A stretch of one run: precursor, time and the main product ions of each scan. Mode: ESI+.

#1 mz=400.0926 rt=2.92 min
258.9070: 100.0
199.0820: 90.8
215.0610: 70.8
56.9920: 63.9
240.9720: 62.8
129.0230: 41.1
277.0180: 32.7
213.2310: 31.6
214.0110: 31.2
110.9570: 30.4
70.9090: 29.2
199.8360: 28.5
88.0450: 22.3
300.2350: 21.9
200.1460: 19.6
279.0280: 19.2
143.0750: 18.7
256.1160: 16.0

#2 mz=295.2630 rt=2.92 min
224.9881: 100.0
72.9631: 22.1
91.0561: 20.3
226.9830: 13.0
57.0661: 7.5
221.1510: 2.6
133.1071: 2.1

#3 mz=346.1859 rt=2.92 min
99.0470: 100.0
107.8930: 58.7
86.9740: 47.5
221.9610: 42.0
223.1951: 37.5
317.9771: 32.2
151.9250: 24.3
204.9390: 18.8
220.0421: 18.3
300.0370: 17.4
199.1840: 17.3
265.3000: 16.9
163.9501: 16.1
272.3090: 16.1
71.8980: 15.0
214.9650: 14.9
142.8780: 14.4
300.3600: 14.2

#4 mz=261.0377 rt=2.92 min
160.0121: 100.0
219.0460: 78.9
149.0071: 43.9
159.0681: 34.3
243.0520: 33.6
56.9621: 33.2
114.0361: 30.8
200.9001: 28.6
197.1661: 26.8
54.9010: 26.0
112.0060: 25.6
173.1860: 25.0
95.0290: 23.8
107.0321: 23.1
171.9031: 22.5
183.0980: 22.2
186.9261: 21.9
169.9720: 21.4

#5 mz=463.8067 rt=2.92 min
360.9840: 100.0
425.6590: 28.1
431.2000: 26.5
343.0840: 26.1
73.0050: 13.2
358.9341: 12.3
360.2260: 11.0
90.9651: 9.8
430.7301: 9.7
223.1310: 9.4
359.8150: 9.2
167.1330: 7.5
407.9930: 7.1
148.9240: 7.0
447.1320: 6.4
73.9300: 6.2
432.3060: 5.6
334.7370: 5.6

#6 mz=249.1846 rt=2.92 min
232.0900: 100.0
101.0240: 92.1
161.0820: 67.1
88.0190: 63.3
99.0771: 54.2
58.9790: 52.7
57.0260: 44.6
206.0920: 43.3
160.1080: 42.7
104.9870: 42.2
71.0010: 39.8
109.1161: 39.6
78.8880: 37.6
86.9250: 33.7
204.0531: 31.9
193.1980: 31.3
54.9230: 30.9
57.9650: 30.9

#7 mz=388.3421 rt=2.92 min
128.9790: 100.0
111.0290: 50.2
146.8951: 41.7
101.0430: 23.1
71.0480: 18.0
247.0100: 12.2
72.9901: 10.7
284.9181: 10.7
56.9500: 10.2
355.1050: 8.5
225.9711: 7.4
240.1010: 7.3
227.9241: 5.6
223.9960: 5.5
218.0761: 5.3
167.1030: 5.2
227.0920: 5.2
298.1170: 5.0

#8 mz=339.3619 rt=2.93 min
71.0160: 100.0
56.9690: 97.4
95.0900: 75.9
244.0041: 73.9
85.0701: 62.7
321.1211: 57.5
83.0691: 52.1
69.0400: 43.3
101.0560: 40.9
149.0420: 40.3
187.1180: 34.9
113.0570: 34.4
97.1150: 33.2
109.1260: 32.2
269.0420: 31.7
146.9980: 31.5
247.1690: 31.2
282.9081: 29.9

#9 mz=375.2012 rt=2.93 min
98.9570: 100.0
73.0110: 79.9
91.0691: 72.4
214.1090: 68.8
356.9711: 67.2
107.9200: 44.0
287.2330: 41.8
204.9491: 41.7
357.2720: 34.9
269.0490: 34.4
80.9670: 32.6
123.0210: 32.4
297.0211: 32.0
357.7391: 30.6
149.0890: 30.4
359.0970: 30.0
93.0140: 29.7
121.0540: 27.9

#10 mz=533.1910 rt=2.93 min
239.0291: 100.0
221.0220: 94.7
240.0130: 68.8
225.1270: 50.5
225.8970: 41.3
222.2590: 37.8
221.9021: 33.6
299.1041: 32.3
149.0171: 27.9
295.8891: 21.9
299.8910: 18.8
224.7710: 18.4
166.8450: 18.2
227.0960: 15.1
300.2630: 14.8
296.2501: 13.3
149.9880: 12.8
72.9680: 12.6

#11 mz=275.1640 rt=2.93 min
257.3110: 100.0
215.0211: 63.1
95.0181: 57.8
197.0590: 49.6
57.0681: 43.0
135.0820: 36.5
109.0461: 35.6
85.0770: 33.5
93.0171: 32.3
239.0840: 28.6
173.0561: 27.2
133.1620: 26.2
83.0841: 25.7
163.0090: 25.4
105.0290: 24.7
131.0930: 22.7
147.0530: 22.2
198.9981: 21.3

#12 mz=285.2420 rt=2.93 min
159.9691: 100.0
144.0311: 65.7
99.0210: 61.3
142.0101: 55.0
143.0711: 50.4
216.0480: 34.4
56.9211: 34.1
268.9081: 26.0
54.8950: 22.0
84.9330: 19.3
89.0450: 18.3
267.0710: 17.7
169.9940: 16.2
243.8690: 15.3
160.8090: 15.1
107.0970: 15.0
123.1090: 13.8
68.9721: 12.5

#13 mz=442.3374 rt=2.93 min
99.0260: 100.0
100.0720: 28.6
353.0810: 25.2
301.0410: 18.0
352.1051: 14.1
117.0671: 11.1
217.1960: 10.2
382.2331: 10.1
101.9640: 9.5
425.3481: 9.0
434.2280: 8.7
202.9051: 8.2
241.8370: 8.1
407.3900: 7.5
246.9610: 6.4
359.9830: 6.2
184.9370: 6.0
203.2300: 5.8

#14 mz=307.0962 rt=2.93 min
101.0670: 100.0
59.0321: 56.2
56.9061: 39.7
121.0340: 30.0
248.8510: 25.1
115.0441: 22.8
171.0710: 21.6
289.9940: 19.3
72.9720: 18.8
213.9970: 18.4
291.0261: 18.0
164.0160: 16.6
129.0530: 15.8
173.1810: 15.7
132.8580: 14.5
213.0741: 13.5
99.0780: 11.8
189.1530: 11.4

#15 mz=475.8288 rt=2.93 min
239.0870: 100.0
295.0920: 90.6
298.9901: 77.2
225.1111: 75.0
369.1430: 73.5
220.9800: 66.7
166.9750: 47.7
149.0740: 38.8
91.0101: 12.3
280.9881: 11.6
224.8081: 10.6
313.1500: 8.8
72.9620: 8.0
227.0930: 6.8
354.8830: 6.3
282.9610: 5.0
440.9240: 4.9
226.7600: 4.3

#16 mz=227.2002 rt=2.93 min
54.9551: 100.0
55.9590: 58.4
84.0770: 51.6
83.1051: 46.1
95.1251: 27.9
72.9880: 27.6
59.9120: 16.2
56.9440: 16.2
200.1021: 14.6
69.0480: 11.3
209.9641: 11.2
88.0980: 10.6
133.1541: 10.6
86.0580: 9.1
85.0050: 8.1
67.0250: 6.7
81.0701: 6.0
132.0891: 5.8

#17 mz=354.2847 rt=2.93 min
87.0960: 100.0
58.9521: 47.9
87.9500: 23.4
111.0180: 17.4
56.9400: 15.2
117.0950: 10.7
336.3640: 10.3
99.9671: 9.7
71.0340: 9.0
123.0561: 8.1
288.2480: 8.0
297.2400: 7.9
68.9340: 7.2
222.9990: 7.0
99.0080: 6.9
191.0411: 6.2
309.0060: 6.2
234.9070: 6.0

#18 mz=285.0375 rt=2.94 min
159.8490: 100.0
98.9860: 84.1
142.0280: 65.8
268.9290: 54.7
142.9810: 54.3
144.0510: 52.3
216.0130: 50.5
56.9610: 43.6
88.0600: 37.2
169.9641: 30.1
62.9540: 25.5
124.9730: 24.7
94.9970: 24.4
54.9580: 21.4
223.0610: 20.6
85.0060: 19.7
266.8920: 19.3
243.9400: 18.6

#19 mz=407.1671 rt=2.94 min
389.1040: 100.0
389.4270: 92.2
271.0410: 82.2
180.8690: 65.9
238.8121: 63.7
302.7430: 63.6
301.0180: 61.1
257.2750: 60.7
160.9850: 58.6
393.3260: 55.0
283.9980: 50.5
226.7890: 47.8
134.9250: 46.9
388.3461: 45.4
95.0720: 42.4
107.9710: 41.8
352.9240: 41.5
376.8990: 39.7

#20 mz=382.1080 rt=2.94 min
241.1801: 100.0
240.8010: 98.9
259.1330: 77.1
197.0000: 58.8
115.0721: 29.7
86.9960: 29.4
57.0361: 24.4
164.0330: 23.7
248.9830: 19.3
365.3281: 17.4
116.9291: 15.7
119.0550: 13.7
68.9240: 12.2
100.9230: 11.8
319.0730: 11.4
335.9500: 11.1
98.1330: 10.4
363.9530: 10.1

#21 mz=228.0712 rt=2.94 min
54.9270: 100.0
55.9781: 51.3
84.0810: 42.7
73.0261: 23.5
94.9920: 21.0
88.0551: 18.2
209.9770: 16.3
59.9400: 16.2
56.9840: 14.8
108.9740: 14.8
200.0010: 12.6
66.9890: 9.8
71.0061: 9.7
74.0260: 7.4
109.9470: 7.2
96.1081: 6.9
122.8491: 6.7
85.0021: 6.7

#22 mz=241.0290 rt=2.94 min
158.0210: 100.0
86.0101: 54.0
126.1240: 53.2
215.8900: 40.5
87.9760: 36.2
159.9350: 35.0
56.9701: 30.8
216.2221: 28.2
81.0251: 21.7
224.2350: 20.6
97.1291: 20.3
213.9300: 20.2
175.7960: 19.9
83.0060: 19.1
70.9620: 18.6
176.1040: 18.1
114.1130: 16.5
122.1640: 15.7

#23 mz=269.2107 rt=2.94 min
98.9670: 100.0
54.9081: 29.3
56.9630: 7.4
83.0500: 6.6
81.0040: 5.1
71.0151: 4.2
111.0921: 3.7
69.0080: 3.7
95.0700: 3.5
97.0320: 3.1
109.0810: 2.9
123.0880: 2.7
85.0881: 2.5
213.1300: 2.3
251.1171: 2.3
125.1130: 2.1

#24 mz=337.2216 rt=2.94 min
86.9680: 100.0
58.9510: 67.2
319.0930: 63.4
277.2500: 46.4
308.9280: 43.6
161.0170: 40.0
151.0091: 39.4
71.0881: 35.0
68.9500: 34.6
101.0270: 32.6
82.9020: 31.5
141.0570: 31.3
95.0420: 31.3
125.1110: 29.2
221.1841: 28.4
214.2140: 28.4
133.0620: 27.4
235.0690: 26.9

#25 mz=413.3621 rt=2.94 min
110.9641: 100.0
71.0410: 96.9
129.0830: 68.1
85.0840: 52.8
341.2360: 50.5
301.3560: 49.3
295.7460: 38.5
83.0730: 30.5
269.0201: 28.1
301.0000: 28.1
210.0540: 27.9
56.9380: 26.7
166.9100: 26.7
179.0351: 25.7
146.9420: 25.0
202.2040: 23.7
149.0841: 22.5
203.1420: 21.6

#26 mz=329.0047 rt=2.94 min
91.0800: 100.0
148.9990: 67.5
98.9320: 62.0
223.0340: 24.7
241.1071: 15.0
267.2980: 14.7
200.9400: 9.2
277.1210: 8.9
269.8990: 6.6
151.0541: 6.1
257.1580: 6.1
288.0031: 6.1
185.0980: 6.1
161.0841: 5.6
189.1910: 5.3
188.2241: 5.2
94.9400: 5.1
295.0271: 5.1

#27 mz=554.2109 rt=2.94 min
223.0950: 100.0
240.8940: 69.2
355.1220: 56.9
373.0511: 42.1
371.0690: 36.8
239.0891: 36.0
221.2131: 30.9
241.2860: 27.8
299.0480: 27.5
240.1120: 24.7
243.1251: 23.8
149.1180: 22.4
300.8611: 20.9
297.0120: 16.8
226.0091: 16.2
227.1310: 15.3
178.9131: 13.9
205.0321: 12.7

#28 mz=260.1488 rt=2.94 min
112.9911: 100.0
110.9680: 14.2
130.0410: 12.6
109.0350: 10.4
183.0501: 9.6
94.9630: 9.2
241.9571: 7.7
69.9480: 7.4
213.9730: 6.9
80.9480: 6.1
129.0000: 6.0
175.0140: 5.9
148.9730: 5.8
215.8370: 5.7
198.1480: 5.5
93.0190: 5.2
231.9550: 4.9
161.0890: 4.9

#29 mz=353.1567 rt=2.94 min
98.9881: 100.0
99.8921: 56.5
56.9180: 34.7
317.2210: 27.6
71.0761: 25.7
84.9821: 17.8
158.9901: 17.3
83.0340: 16.7
263.0440: 16.4
136.1530: 15.1
105.0630: 14.6
144.1490: 14.4
176.8611: 13.9
307.1020: 13.2
209.0430: 12.6
282.9211: 11.8
109.0210: 11.2
335.1310: 11.2

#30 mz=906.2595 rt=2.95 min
358.9770: 100.0
354.9371: 78.9
299.0230: 47.7
360.1400: 38.9
266.1430: 31.3
356.1280: 28.9
160.9890: 24.9
239.0470: 24.2
361.0170: 23.9
429.9841: 23.0
793.1650: 22.0
809.4170: 21.1
357.2500: 20.6
386.0640: 19.7
88.9150: 19.3
148.9860: 19.2
727.9601: 19.1
223.2010: 19.1

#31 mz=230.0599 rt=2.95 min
100.0920: 100.0
101.0390: 77.4
108.9740: 75.2
108.0091: 62.9
68.9901: 39.6
115.0951: 30.2
201.9351: 29.3
70.0870: 27.1
148.0320: 24.6
56.9201: 23.9
116.0090: 23.5
88.9990: 21.7
82.9740: 20.7
160.0850: 17.3
122.1380: 15.1
195.0090: 14.0
170.0440: 13.7
152.1860: 13.1

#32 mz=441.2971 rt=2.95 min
98.9950: 100.0
353.0750: 47.8
100.0090: 32.2
58.9390: 16.9
175.1291: 12.3
87.0460: 9.9
123.0670: 9.2
351.9911: 6.9
251.1811: 6.1
139.1110: 5.6
347.8980: 5.1
209.9711: 4.9
282.3520: 4.9
198.9990: 4.8
346.6810: 4.8
250.1011: 4.8
300.9680: 4.5
254.9940: 4.4

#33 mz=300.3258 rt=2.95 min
57.0240: 100.0
282.0741: 79.1
123.0900: 48.3
71.0660: 35.3
81.0950: 33.5
97.1151: 32.7
228.8910: 29.7
283.2490: 28.7
139.0411: 28.0
54.9360: 27.2
197.0150: 23.9
247.1641: 21.9
133.1780: 20.1
69.0650: 19.8
253.9560: 18.8
205.0530: 17.7
89.0120: 17.2
283.8430: 17.1

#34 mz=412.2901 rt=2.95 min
412.2910: 100.0
87.0590: 33.8
59.0121: 33.6
210.2211: 30.3
183.9960: 15.6
140.9970: 14.3
230.8190: 12.1
83.0341: 12.1
117.0871: 10.9
260.0300: 10.8
213.0960: 10.2
160.8260: 9.1
244.1310: 8.9
120.8860: 8.0
328.2290: 7.9
123.0350: 7.7
86.1191: 7.3
141.9761: 7.1

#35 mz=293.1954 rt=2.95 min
101.0160: 100.0
171.0590: 48.7
161.1060: 46.0
101.9250: 43.0
56.9621: 36.3
238.2210: 33.6
156.9520: 27.3
276.1050: 26.6
277.0341: 18.9
221.0281: 17.9
85.1120: 15.8
86.9131: 13.8
216.9781: 13.5
108.9591: 13.0
123.0600: 12.1
149.8680: 11.4
181.2060: 11.0
149.1341: 11.0

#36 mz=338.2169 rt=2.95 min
101.0620: 100.0
320.2421: 17.7
131.0740: 15.8
285.0970: 14.7
115.0500: 14.2
136.8721: 13.3
87.0530: 13.1
203.1600: 12.9
321.2240: 11.0
83.0150: 10.6
158.0320: 10.5
89.0811: 9.6
269.8251: 9.6
140.1110: 9.6
244.8650: 9.5
264.2231: 9.4
220.0780: 8.5
281.1970: 8.3

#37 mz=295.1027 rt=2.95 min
227.9521: 100.0
99.0410: 80.1
226.1710: 67.2
226.9481: 55.5
283.9270: 52.7
73.0380: 49.1
56.9670: 47.2
55.0580: 37.7
91.0551: 36.6
176.1171: 28.2
93.0220: 27.8
281.8540: 27.7
282.1590: 26.5
86.9551: 24.9
73.9760: 23.7
280.2971: 23.3
142.1141: 20.3
81.0340: 20.2

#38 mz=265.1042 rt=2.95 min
187.9670: 100.0
95.0580: 77.3
101.0451: 71.6
58.9631: 63.5
224.0600: 55.8
143.1890: 41.4
136.8561: 40.5
125.1491: 39.7
114.0791: 36.9
66.9370: 32.9
80.9290: 32.3
108.1481: 31.0
201.8050: 31.0
87.0350: 28.5
242.7570: 28.3
210.0271: 27.4
56.9080: 27.3
142.0261: 26.3

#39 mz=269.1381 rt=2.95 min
99.0620: 100.0
54.8950: 37.3
71.0190: 14.9
158.0871: 14.5
56.9841: 11.9
252.0180: 7.2
228.1731: 6.5
88.0190: 5.4
111.1191: 5.2
194.1291: 5.2
84.9810: 4.6
242.2581: 4.5
103.0470: 4.3
96.8940: 3.7
120.9651: 3.5
68.9530: 3.2
109.0870: 3.1
217.1101: 3.1

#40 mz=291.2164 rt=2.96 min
56.9221: 100.0
121.0380: 90.0
58.9701: 45.7
196.9830: 42.0
123.0951: 29.2
105.0310: 27.4
68.9780: 23.9
94.9971: 21.6
97.1360: 19.9
101.0430: 19.7
133.0930: 19.5
160.9891: 18.5
149.0540: 18.3
218.9900: 17.4
81.0730: 16.3
273.1161: 16.2
179.1030: 15.3
135.0880: 15.1

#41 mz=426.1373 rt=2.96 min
229.0051: 100.0
101.0160: 60.2
270.9720: 55.6
333.7290: 14.2
268.2900: 14.2
302.6820: 12.7
249.0461: 11.6
100.1060: 11.5
349.0440: 11.0
58.9580: 10.3
56.9060: 10.2
408.1720: 9.8
409.1350: 9.6
265.1671: 8.8
389.7761: 8.7
391.0960: 8.3
142.9540: 7.8
331.8340: 7.8

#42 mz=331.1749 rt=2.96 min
99.0090: 100.0
108.0791: 30.0
176.8730: 11.2
90.9790: 8.1
228.9140: 7.4
81.0051: 7.1
73.0431: 5.4
117.0090: 5.1
54.9281: 4.7
174.9780: 4.7
313.1451: 4.6
179.1181: 4.5
146.9850: 3.9
215.1790: 3.8
100.8900: 3.4
138.9900: 3.4
56.9150: 3.1
243.2040: 3.0

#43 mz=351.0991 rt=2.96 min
228.0920: 100.0
101.0920: 81.9
59.0421: 18.2
122.9530: 11.9
209.9850: 11.7
148.9670: 9.3
133.1580: 8.8
315.3860: 8.2
290.0141: 8.1
246.0540: 6.7
192.9461: 6.6
261.2870: 6.5
223.0741: 6.4
127.0260: 6.4
199.1661: 6.4
163.9150: 6.1
142.9990: 5.8
277.0290: 5.7

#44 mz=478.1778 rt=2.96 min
371.1170: 100.0
297.1470: 84.3
239.0910: 83.1
240.9910: 74.0
227.0730: 64.1
301.0140: 63.8
224.9561: 58.2
148.9990: 55.3
223.0270: 55.1
299.1381: 50.5
166.9420: 49.2
221.1450: 49.1
295.1580: 37.7
226.0140: 32.1
240.0620: 30.5
169.0871: 28.3
229.0060: 24.2
167.9861: 23.7

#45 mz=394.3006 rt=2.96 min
376.1980: 100.0
377.1541: 97.2
98.9800: 78.8
177.2000: 57.3
257.2761: 57.1
150.8740: 53.7
243.1470: 51.8
149.9651: 49.0
214.9460: 47.4
86.1070: 44.3
282.0240: 40.7
304.1210: 40.1
195.0680: 38.0
252.8370: 37.5
253.3121: 37.4
249.1160: 35.1
252.0500: 34.5
70.9781: 33.8

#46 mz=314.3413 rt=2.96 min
225.0650: 100.0
91.0520: 81.3
92.1031: 55.2
81.0780: 42.9
149.0181: 32.7
150.0150: 24.6
79.0070: 6.5
56.9831: 4.2
226.0800: 3.9
152.9731: 2.4

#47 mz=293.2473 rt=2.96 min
100.9970: 100.0
148.9531: 25.6
123.0150: 18.8
219.0621: 11.4
56.9940: 10.8
275.0860: 10.0
209.0220: 9.6
109.0740: 9.5
81.0020: 9.3
131.1140: 8.9
58.9031: 7.9
71.0971: 7.1
85.0290: 6.8
247.1291: 6.3
233.2050: 6.1
68.9950: 6.0
237.0901: 5.7
134.9540: 5.5

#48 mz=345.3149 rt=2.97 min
221.9890: 100.0
204.0240: 43.3
327.2630: 25.4
110.9990: 24.5
289.0610: 23.6
149.0571: 22.9
123.0981: 20.9
275.2321: 19.3
255.0021: 18.7
83.0140: 18.5
235.2921: 18.0
85.0400: 17.3
109.1450: 17.0
309.1470: 16.6
71.1011: 16.4
189.0440: 16.2
151.0070: 15.9
186.9200: 15.6

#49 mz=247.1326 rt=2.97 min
115.0820: 100.0
161.9500: 51.2
69.0670: 51.1
217.8671: 18.7
159.7980: 17.3
111.0280: 13.3
54.9650: 13.0
141.1360: 12.7
83.0990: 12.6
132.0430: 11.7
145.9251: 11.1
97.0050: 10.6
134.0001: 10.4
113.8740: 10.4
112.1240: 8.5
109.1070: 8.0
72.9920: 7.7
175.0561: 7.6

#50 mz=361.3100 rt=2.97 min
129.1610: 100.0
185.1321: 51.0
343.2301: 45.0
99.0350: 31.8
108.9550: 21.6
100.9790: 21.4
85.0891: 20.3
94.9960: 19.4
56.9220: 19.1
147.0461: 16.3
217.2320: 15.5
115.1161: 14.8
273.0730: 14.5
162.8860: 14.4
135.0890: 13.9
201.1811: 13.8
325.1400: 13.8
247.0701: 13.7

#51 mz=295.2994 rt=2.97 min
224.9940: 100.0
91.0100: 22.6
72.9530: 21.2
226.9900: 16.7
57.0620: 10.5
221.0901: 3.4
277.1420: 3.2
85.0650: 2.5
229.0380: 2.1

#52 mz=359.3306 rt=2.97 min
99.0370: 100.0
100.0971: 46.0
270.1020: 19.4
54.9511: 11.9
237.9341: 9.3
226.1980: 6.2
177.1540: 5.8
56.9210: 4.8
341.3230: 4.1
269.0960: 3.8
111.0721: 3.1
80.9320: 3.1
225.1301: 3.0
90.9701: 3.0
72.9100: 2.6
136.0491: 2.4
295.0171: 2.3
295.9680: 2.1

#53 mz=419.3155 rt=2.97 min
171.1090: 100.0
172.0650: 79.9
149.0150: 47.6
71.0411: 31.8
321.1820: 23.5
85.0010: 21.3
56.9460: 18.5
149.9431: 17.8
71.9951: 14.1
121.0330: 9.1
358.0291: 8.6
234.8580: 7.5
289.9990: 7.1
101.1150: 7.0
109.1070: 6.9
85.9750: 6.9
403.1411: 6.4
168.9980: 5.9

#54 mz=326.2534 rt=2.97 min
58.9211: 100.0
121.0450: 38.3
183.1191: 18.9
88.0591: 18.3
117.0950: 16.2
71.0961: 15.3
164.9760: 13.3
146.9870: 12.0
89.0101: 11.3
87.0430: 10.9
220.8421: 10.6
82.9910: 10.4
224.1580: 9.6
69.0110: 8.6
86.0980: 8.3
273.3070: 7.5
94.9221: 7.3
308.2030: 6.2

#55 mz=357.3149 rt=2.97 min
286.9410: 100.0
72.9931: 63.1
98.9281: 30.5
339.2461: 25.0
197.0710: 19.8
92.9540: 19.5
284.8661: 16.6
270.8530: 15.9
201.2581: 15.1
287.3391: 14.4
219.1651: 13.4
97.0651: 13.1
115.1211: 12.7
321.9921: 12.5
75.0900: 12.3
109.0890: 12.2
311.3110: 12.0
136.8880: 11.8

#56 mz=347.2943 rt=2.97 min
108.0660: 100.0
110.9390: 94.5
224.1060: 87.7
56.9740: 66.5
329.1400: 65.2
205.0881: 58.3
70.9550: 53.3
99.9611: 46.8
223.7710: 44.1
286.9940: 43.1
137.0390: 37.6
187.2210: 33.1
144.9560: 32.6
195.0450: 32.0
193.1140: 31.8
98.9871: 28.5
254.9630: 24.2
269.1770: 24.1

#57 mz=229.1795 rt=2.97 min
100.0760: 100.0
108.0780: 68.3
69.0311: 31.3
113.9820: 20.5
114.9921: 20.1
54.9910: 19.6
150.9670: 15.4
109.0360: 11.6
82.9460: 7.7
104.9630: 7.4
72.9840: 6.0
56.9590: 5.8
95.0940: 5.7
97.0840: 5.4
123.0331: 5.4
141.9921: 5.0
158.9650: 4.9
93.0920: 4.9

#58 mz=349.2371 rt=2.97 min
147.0450: 100.0
56.8960: 37.8
148.9990: 31.6
229.0651: 23.1
98.9420: 13.6
85.1050: 11.8
331.0180: 11.5
160.8900: 8.2
290.9841: 7.5
123.0921: 7.1
255.0730: 7.1
113.0950: 6.8
132.9710: 6.6
331.3560: 6.4
332.4111: 6.0
277.2320: 5.9
100.0971: 5.9
113.9920: 5.9

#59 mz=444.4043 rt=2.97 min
203.0650: 100.0
185.0910: 26.2
139.1290: 13.6
71.0181: 12.1
56.9741: 5.7
121.1180: 5.0
167.0510: 2.4

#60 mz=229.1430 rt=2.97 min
100.0900: 100.0
108.0851: 79.0
68.9781: 40.7
115.0530: 24.2
114.0860: 17.7
55.0171: 17.6
88.1140: 11.2
151.0131: 10.3
83.0601: 7.2
56.9370: 7.0
94.9641: 6.9
108.9680: 6.5
105.0710: 6.4
73.0140: 6.3
96.9670: 6.1
159.0270: 4.9
81.1090: 4.6
122.9251: 4.6

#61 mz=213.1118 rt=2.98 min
68.9721: 100.0
56.9580: 67.7
55.0100: 67.2
141.0040: 60.3
99.0520: 59.7
157.0870: 52.5
83.0951: 49.7
108.9780: 48.9
95.0760: 47.0
126.0460: 30.3
66.9950: 30.2
81.0270: 29.8
107.1020: 27.5
185.1540: 24.1
42.9340: 23.6
171.0960: 23.6
93.0400: 22.5
111.0610: 22.4

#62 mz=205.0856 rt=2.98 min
149.9980: 100.0
100.0881: 84.4
54.9611: 52.9
119.1371: 52.2
148.9760: 51.3
85.9930: 42.9
188.0761: 32.8
110.0911: 27.1
69.9330: 25.2
123.9760: 24.2
147.9720: 23.7
136.0840: 23.3
81.0651: 22.6
139.0171: 22.4
56.9980: 21.6
152.0800: 21.0
122.0451: 18.1
134.0220: 17.4

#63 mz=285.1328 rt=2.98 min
144.0760: 100.0
159.9450: 94.3
142.0250: 92.9
99.0721: 83.2
143.1830: 78.6
88.0700: 73.0
268.9011: 47.7
216.1430: 43.6
54.9560: 35.5
57.0210: 34.8
160.9290: 33.8
89.0110: 31.4
124.9390: 31.0
62.9500: 26.0
215.8290: 26.0
172.0170: 21.4
85.0740: 21.1
233.9610: 20.0

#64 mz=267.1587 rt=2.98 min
56.9050: 100.0
123.0860: 64.0
95.0430: 51.9
109.0941: 51.7
99.0270: 51.0
84.9740: 50.2
249.2920: 47.7
83.0431: 45.4
243.9830: 42.6
69.0020: 41.7
207.0260: 39.6
165.0440: 33.9
70.9901: 30.1
151.0810: 28.8
137.0471: 28.2
148.9241: 27.5
67.0330: 26.6
92.9170: 26.5

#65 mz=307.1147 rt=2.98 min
121.0940: 100.0
213.0340: 48.7
58.9300: 14.7
99.0200: 13.6
288.8671: 11.6
56.9460: 10.3
289.3530: 10.0
149.1040: 8.2
95.1010: 7.9
159.0450: 7.3
71.0820: 7.0
271.1460: 5.9
162.9641: 5.8
145.0690: 5.2
122.9980: 5.2
124.8711: 5.2
173.1170: 5.1
143.1140: 4.9

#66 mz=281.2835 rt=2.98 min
267.0270: 100.0
73.0660: 74.1
91.0520: 58.1
150.8990: 47.5
83.0791: 44.6
95.1040: 41.9
264.9330: 38.8
109.1230: 36.2
97.1020: 27.3
208.9711: 26.1
148.9811: 26.0
68.9611: 25.4
56.9940: 22.0
111.1300: 21.7
137.1471: 20.7
179.0460: 20.5
81.0020: 19.7
123.0890: 19.2

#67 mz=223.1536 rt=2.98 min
149.0600: 100.0
73.0240: 22.2
90.9871: 15.2
93.0091: 11.3
74.9500: 6.7
56.9960: 5.9
208.8850: 5.9
120.9690: 5.5
177.0280: 5.3
95.0940: 5.1
163.0300: 5.0
74.0790: 4.9
44.9490: 4.9
123.0831: 4.5
205.1230: 3.7
165.0280: 3.3
68.9710: 3.3
109.0421: 3.1

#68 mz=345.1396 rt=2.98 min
221.9541: 100.0
203.9540: 37.4
327.3360: 12.7
215.1461: 10.9
257.0691: 10.4
217.2060: 10.2
317.1880: 9.1
177.0521: 9.1
91.0680: 9.0
201.1441: 8.3
203.1930: 7.2
81.0010: 7.1
326.9370: 7.0
287.0970: 6.8
72.9740: 6.7
94.9981: 6.5
289.2600: 6.3
163.0571: 6.2

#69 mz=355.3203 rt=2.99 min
91.0120: 100.0
285.0350: 84.1
302.9790: 37.9
73.0791: 35.8
268.9271: 19.1
93.0080: 3.9
70.9900: 3.8
286.8780: 3.8
105.0221: 3.3
87.1091: 2.6
109.0281: 2.6
187.0370: 2.6
267.1960: 2.4
80.9220: 2.4
253.0870: 2.4
164.9361: 2.3
167.0750: 2.1
297.0350: 2.1

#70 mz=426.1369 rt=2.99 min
203.1030: 100.0
139.0910: 28.1
185.0661: 21.1
121.0620: 10.2
57.0070: 8.8
97.1291: 3.5
80.9910: 3.5
157.0890: 3.0
149.0591: 2.8
203.7590: 2.4

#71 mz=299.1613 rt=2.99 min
281.0131: 100.0
56.9640: 49.8
283.0090: 24.1
226.9570: 22.7
95.0630: 21.9
228.9190: 19.3
85.0040: 18.8
83.0101: 17.8
142.9820: 15.7
44.9160: 15.3
109.1491: 14.8
81.0780: 12.7
90.9130: 12.2
169.1830: 11.8
123.1181: 11.7
270.9881: 11.6
97.0400: 10.8
71.0070: 10.5

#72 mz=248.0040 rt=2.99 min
163.9670: 100.0
126.1520: 67.8
220.0200: 54.7
131.0420: 48.2
189.1741: 47.5
230.0411: 40.5
225.0071: 36.6
56.9280: 34.6
107.8630: 34.4
70.0420: 32.5
120.0741: 32.5
96.9530: 31.6
178.0580: 31.1
71.0741: 29.8
99.1200: 28.1
136.1131: 27.8
171.2150: 25.5
44.9131: 24.8

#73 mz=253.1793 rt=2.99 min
236.0210: 100.0
198.0000: 65.5
95.0731: 59.2
145.1160: 48.6
56.9681: 40.9
105.1110: 39.4
98.9790: 38.5
180.1770: 33.8
111.0710: 33.1
113.8500: 32.3
161.2020: 31.2
160.1460: 29.8
80.8790: 29.0
124.0950: 24.0
210.1260: 23.6
90.9881: 23.1
162.1890: 21.5
91.8780: 21.4

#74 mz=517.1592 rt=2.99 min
239.0531: 100.0
225.0271: 67.7
220.9850: 30.0
295.2030: 28.4
328.1550: 13.2
226.8540: 12.1
481.0311: 11.9
91.0970: 11.3
149.0231: 11.0
358.9890: 8.7
234.8191: 7.8
471.1690: 7.7
285.1100: 6.8
187.0000: 6.4
329.8830: 6.0
73.0540: 6.0
399.9070: 5.9
238.2530: 5.2

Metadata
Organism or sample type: Homo sapiens
Acquired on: Orbitrap Eclipse
Method: MS/MS in quadrupole linear ion trap
Material: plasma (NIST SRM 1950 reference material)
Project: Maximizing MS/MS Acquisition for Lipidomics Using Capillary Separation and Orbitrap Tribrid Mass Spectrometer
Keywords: lipidomics, nanoLC, tribrid instrument
